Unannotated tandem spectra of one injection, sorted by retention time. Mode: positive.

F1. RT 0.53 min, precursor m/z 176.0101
95.009, 100
116.008, 31
104.013, 30
125.012, 15
96.002, 11
77.988, 10
86.005, 9
129.009, 8
113.019, 7
94.982, 5
76.996, 5
109.988, 5
85.981, 5
99.005, 5
103.992, 5
86.058, 4
137.896, 4
152.989, 4
92.984, 3
138.979, 3
137.932, 2

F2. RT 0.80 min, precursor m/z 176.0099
95.010, 100
104.015, 35
125.011, 25
86.003, 21
76.999, 16
116.006, 11
105.022, 10
146.007, 8
138.999, 6
79.019, 5
134.939, 4

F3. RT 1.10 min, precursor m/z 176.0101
104.015, 100
95.008, 85
116.006, 54
86.002, 29
138.999, 18
103.054, 13
96.011, 11
125.007, 8
102.952, 8
136.991, 6

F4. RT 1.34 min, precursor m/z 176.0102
95.008, 100
86.003, 41
104.013, 24
104.003, 24
95.998, 20
86.999, 17
86.988, 14
80.025, 10
120.960, 9
116.008, 9
94.983, 9
146.009, 8
86.111, 8
80.054, 5

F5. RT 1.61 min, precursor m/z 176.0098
95.009, 100
104.015, 70
86.004, 44
77.000, 22
116.006, 22
96.000, 17
109.989, 13
86.991, 11
146.006, 10
137.003, 10
125.010, 10
88.000, 10
96.046, 5

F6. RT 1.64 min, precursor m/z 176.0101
95.009, 100
104.014, 80
86.004, 37
86.992, 21
116.008, 19
125.007, 16
95.122, 16
94.986, 16
96.998, 14
96.004, 13
87.998, 11
70.010, 11
118.991, 10
117.998, 9
147.004, 9
79.024, 9
146.007, 8
87.928, 7

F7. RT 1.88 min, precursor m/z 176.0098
95.009, 100
104.014, 81
125.014, 38
116.007, 37
86.994, 23
86.003, 21
112.897, 12
97.005, 9
116.156, 9
155.939, 9
139.024, 8
138.978, 7
119.996, 7
157.013, 7
79.019, 5

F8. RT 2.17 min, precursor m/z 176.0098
95.009, 100
104.015, 62
116.008, 53
86.002, 32
125.014, 28
146.009, 27
108.996, 18
129.007, 10
87.996, 10
107.002, 10
110.985, 10
94.986, 9
85.949, 8
95.999, 8
118.003, 7
127.032, 5

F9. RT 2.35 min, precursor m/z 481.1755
181.086, 100
127.038, 97
135.078, 53
163.073, 45
107.086, 40
205.072, 40
91.053, 31
85.034, 29
187.056, 25
385.146, 24
117.068, 22
193.120, 21
81.017, 17
115.058, 16
147.122, 16
93.069, 14
151.074, 14
479.162, 14
105.071, 13
155.040, 13
273.223, 12
99.046, 12
182.092, 11
287.076, 11
329.122, 11
139.077, 10
71.890, 10
121.064, 10

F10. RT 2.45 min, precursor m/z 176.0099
95.009, 100
116.005, 35
86.005, 29
104.013, 29
125.008, 19
95.064, 9
96.004, 7
147.007, 6
77.001, 5
107.001, 5
118.952, 5
99.003, 4
91.048, 4

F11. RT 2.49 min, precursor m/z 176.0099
95.009, 100
86.002, 36
116.006, 30
104.014, 26
125.012, 18
77.994, 13
95.998, 13
116.098, 8
94.954, 7
71.008, 6
146.006, 4
118.003, 4
120.942, 3
79.020, 3

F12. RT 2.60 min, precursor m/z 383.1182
203.034, 100
305.103, 88
147.045, 23
306.104, 12
204.036, 11
159.044, 10
131.051, 7
175.039, 4
79.019, 3

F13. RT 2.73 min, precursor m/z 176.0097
95.009, 100
104.015, 39
116.005, 29
86.004, 22
95.998, 10
86.995, 7
83.977, 5
118.997, 5
76.997, 4
107.000, 4
77.987, 4
87.927, 4
129.007, 4
97.996, 4
147.009, 3
125.011, 3
109.988, 3
146.009, 3
120.965, 3
100.981, 3

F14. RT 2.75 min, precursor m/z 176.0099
95.011, 100
104.015, 78
86.003, 25
116.008, 12
96.004, 8
118.991, 8
137.002, 8
76.997, 7
137.930, 5
147.007, 5
100.983, 5
156.985, 4
79.053, 4
86.993, 4
146.006, 3
118.000, 3

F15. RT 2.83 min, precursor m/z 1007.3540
475.142, 100
419.076, 77
777.244, 56
543.210, 53
845.305, 39
846.313, 24
476.141, 24
474.134, 21
778.243, 18
487.126, 18
544.204, 16
369.103, 14
391.081, 13
437.164, 12
420.090, 11
777.188, 11
187.041, 10
776.244, 10
418.069, 10
107.049, 10
545.211, 8
273.037, 8
390.073, 8
367.084, 8
362.080, 7
353.102, 7
328.085, 7
199.076, 6

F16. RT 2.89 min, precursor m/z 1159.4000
299.057, 100
695.256, 73
639.190, 65
355.118, 54
153.056, 29
696.263, 27
300.060, 26
245.082, 18
571.124, 17
517.163, 16
779.249, 15
640.193, 14
356.125, 13
857.305, 13
501.160, 13
493.153, 12
107.050, 11
533.149, 11
627.182, 11
395.116, 10
583.131, 10
339.052, 10
433.099, 9
941.273, 8
287.053, 8
627.219, 8
445.093, 8
405.097, 8

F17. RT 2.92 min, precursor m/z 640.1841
219.030, 100
442.116, 83
191.035, 73
199.076, 49
209.045, 28
224.093, 15
178.088, 10
443.121, 10
220.034, 9
192.040, 7
200.079, 5
225.098, 2

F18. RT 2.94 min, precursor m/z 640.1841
219.029, 100
191.034, 97
442.117, 52
199.077, 41
209.045, 26
224.094, 12
178.086, 11
443.122, 10
192.038, 9
220.033, 8
200.080, 6
210.047, 4

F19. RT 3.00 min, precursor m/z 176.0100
95.009, 100
86.003, 28
104.016, 28
116.006, 24
125.012, 13
86.992, 8
95.996, 8
146.010, 7
116.999, 7
76.999, 6
95.861, 6
97.005, 5
108.998, 5
105.005, 5
87.998, 4
78.992, 4
112.860, 4
119.002, 4
107.999, 3
102.951, 2

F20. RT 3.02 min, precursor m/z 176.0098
95.010, 100
104.014, 67
116.004, 40
86.002, 22
86.997, 16
146.006, 15
96.000, 10
76.999, 7
126.002, 7
100.977, 5
112.151, 5
125.015, 4
74.978, 4
109.987, 4
117.982, 4
134.978, 3
107.000, 3
118.003, 3

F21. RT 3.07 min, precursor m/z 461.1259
216.042, 100
231.066, 94
217.045, 14
232.068, 7

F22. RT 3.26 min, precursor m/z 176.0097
95.010, 100
116.007, 48
104.015, 32
86.003, 25
125.013, 17
76.999, 11
137.000, 10
107.126, 8
96.005, 7
118.985, 7
77.988, 7
97.006, 7
89.115, 6
125.987, 6
117.011, 6
139.001, 5
137.930, 5
107.992, 5
118.113, 4
86.986, 4
148.003, 3
156.984, 3

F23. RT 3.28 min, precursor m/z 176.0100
95.011, 100
116.007, 40
86.004, 32
146.009, 20
95.996, 17
104.015, 14
96.010, 14
95.126, 10
109.023, 9
88.001, 9
120.966, 8
76.999, 7
77.986, 7
125.011, 7
137.001, 5
154.969, 5
70.980, 4
86.992, 3
119.048, 3
89.039, 3

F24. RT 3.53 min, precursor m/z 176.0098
95.010, 100
104.016, 57
116.006, 54
86.004, 31
96.000, 14
86.993, 11
94.960, 9
146.008, 8
125.012, 5

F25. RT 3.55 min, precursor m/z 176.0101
95.010, 100
86.003, 67
116.008, 66
104.018, 61
146.006, 30
95.999, 15
77.986, 12
86.995, 10
99.007, 9
76.999, 9
125.012, 8
108.014, 8
116.997, 7
97.008, 6
110.977, 6
173.924, 5
136.998, 5
173.992, 3

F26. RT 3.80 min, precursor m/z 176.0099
95.010, 100
116.007, 36
107.001, 34
96.000, 32
104.015, 24
125.012, 19
86.003, 18
109.986, 17
146.007, 16
124.964, 13
105.014, 8
108.857, 5

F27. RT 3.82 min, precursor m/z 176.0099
95.008, 100
104.013, 41
125.010, 15
95.998, 10
116.005, 10
107.000, 8
86.030, 7
97.006, 6
76.999, 5
118.995, 5
147.007, 5
86.003, 5
126.008, 4
127.007, 3
113.019, 3
146.005, 3

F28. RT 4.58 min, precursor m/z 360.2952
79.021, 100
282.277, 51
247.239, 21
240.232, 10
248.250, 8
107.083, 7
283.284, 7
125.113, 7
135.119, 5
185.176, 5
79.054, 5
204.889, 5
265.262, 4

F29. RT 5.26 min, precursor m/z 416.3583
338.343, 100
79.021, 92
321.319, 23
125.097, 17
339.348, 13
303.303, 13
83.085, 13
95.088, 10
121.100, 8
240.233, 7
71.086, 6
79.055, 6
135.119, 6
114.092, 6
80.022, 5
149.135, 5
198.186, 5
212.204, 4
111.116, 4
85.084, 4
86.058, 4
109.101, 4
192.193, 4
97.103, 4
268.269, 4
107.085, 3
191.185, 3
100.077, 3

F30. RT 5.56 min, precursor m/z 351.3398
351.340, 100
296.345, 7
72.045, 6
99.057, 4

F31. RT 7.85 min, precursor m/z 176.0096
95.009, 100
116.005, 59
104.015, 49
86.003, 28
125.010, 15
146.008, 12
86.993, 10
107.002, 8
95.998, 8
76.999, 5
118.992, 3
117.003, 2
118.000, 2
116.988, 2
137.002, 2

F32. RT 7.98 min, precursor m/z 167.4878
101.997, 100
111.003, 39
108.017, 38
120.980, 33
100.004, 25
101.007, 19
95.021, 19
109.003, 19
156.948, 16
153.995, 14
98.034, 14
109.985, 13
99.983, 12
92.993, 11
138.017, 10
87.018, 10
77.008, 9
100.992, 9
150.053, 9
69.999, 9
134.918, 8
155.016, 8
110.921, 7
137.009, 7
135.920, 7
134.961, 6
102.969, 5

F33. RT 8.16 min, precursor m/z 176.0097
95.009, 100
104.013, 41
86.003, 37
125.011, 20
116.008, 18
105.013, 8
146.008, 6
97.996, 4
118.992, 3
76.996, 3
96.997, 3
90.059, 3
74.975, 3
95.998, 2

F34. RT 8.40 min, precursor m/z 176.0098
95.008, 100
104.016, 58
86.004, 49
116.006, 35
77.989, 10
117.112, 8
106.998, 8
102.951, 7
96.000, 7
108.998, 7
105.011, 7
116.998, 6
138.004, 6
86.994, 6
146.008, 6
99.070, 5
119.918, 5
134.937, 5

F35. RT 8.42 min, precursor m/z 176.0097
95.009, 100
104.013, 27
86.995, 12
95.996, 8
146.009, 7
86.002, 6
122.077, 6
115.998, 6
86.066, 5
95.128, 5
94.948, 5
76.996, 3

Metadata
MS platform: Maxis II HD Bruker q-TOF
Material: 3-(4-methoxyphenyl)propanoic acid
Run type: standard
Project: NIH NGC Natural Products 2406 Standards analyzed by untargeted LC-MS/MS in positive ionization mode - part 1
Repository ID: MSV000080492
